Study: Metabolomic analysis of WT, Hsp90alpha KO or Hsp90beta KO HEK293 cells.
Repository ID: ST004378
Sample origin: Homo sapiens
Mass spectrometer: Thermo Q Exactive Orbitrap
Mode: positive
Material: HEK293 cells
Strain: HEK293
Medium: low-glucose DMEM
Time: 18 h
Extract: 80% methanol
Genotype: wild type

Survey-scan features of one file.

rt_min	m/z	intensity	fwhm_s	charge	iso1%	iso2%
0.10	181.014	4.5e4	57	-	-	-
0.45	203.933	9.4e4	71	-	-	-
0.56	162.907	6.7e4	67	-	-	-
0.79	170.129	5.2e4	41	-	-	-
1.39	104.107	2.6e4	36	-	-	-
1.41	198.010	3.7e4	65	-	-	-
1.59	223.884	3.5e4	40	-	-	-
1.65	196.865	4.3e4	69	-	-	-
1.72	658.437	1.0e5	14	1	35	-
1.72	688.447	7.4e4	13	1	36	-
1.72	103.074	2.6e4	11	-	-	-
1.74	796.541	1.8e5	13	1	53	13
1.74	614.410	1.0e5	14	1	33	-
1.74	536.165	8.8e4	14	1	41	30
1.74	451.313	8.4e4	11	-	-	-
1.74	702.463	5.9e4	11	1	39	-
1.74	473.327	5.3e4	13	2	74	-
1.74	495.340	4.0e4	13	2	87	-
1.74	884.593	3.9e4	10	1	42	-
1.74	101.095	3.3e4	9	-	-	-
1.74	83.058	2.9e4	40	-	-	-
1.76	600.395	3.2e5	14	1	33	6
1.76	556.369	3.0e5	14	1	33	8
1.76	752.515	2.8e5	14	1	42	15
1.76	630.405	1.9e5	14	1	28	-
1.76	644.421	1.9e5	13	1	41	-
1.76	840.567	1.2e5	13	1	43	-
1.76	610.184	1.1e5	13	1	59	38
1.76	512.342	9.8e4	14	1	33	-
1.76	758.221	6.2e4	18	1	70	61
1.76	570.384	5.1e4	11	-	-	-
1.76	558.348	5.0e4	13	-	-	-
1.76	730.537	4.9e4	10	-	-	-
1.76	88.445	4.0e4	4	-	-	-
1.76	808.584	3.4e4	10	-	-	-
1.76	783.571	2.8e4	11	-	-	-
1.78	572.363	2.5e5	15	1	31	12
1.78	454.300	2.2e5	15	1	21	-
1.78	88.569	1.8e5	19	-	-	-
1.78	514.322	1.8e5	15	1	26	-
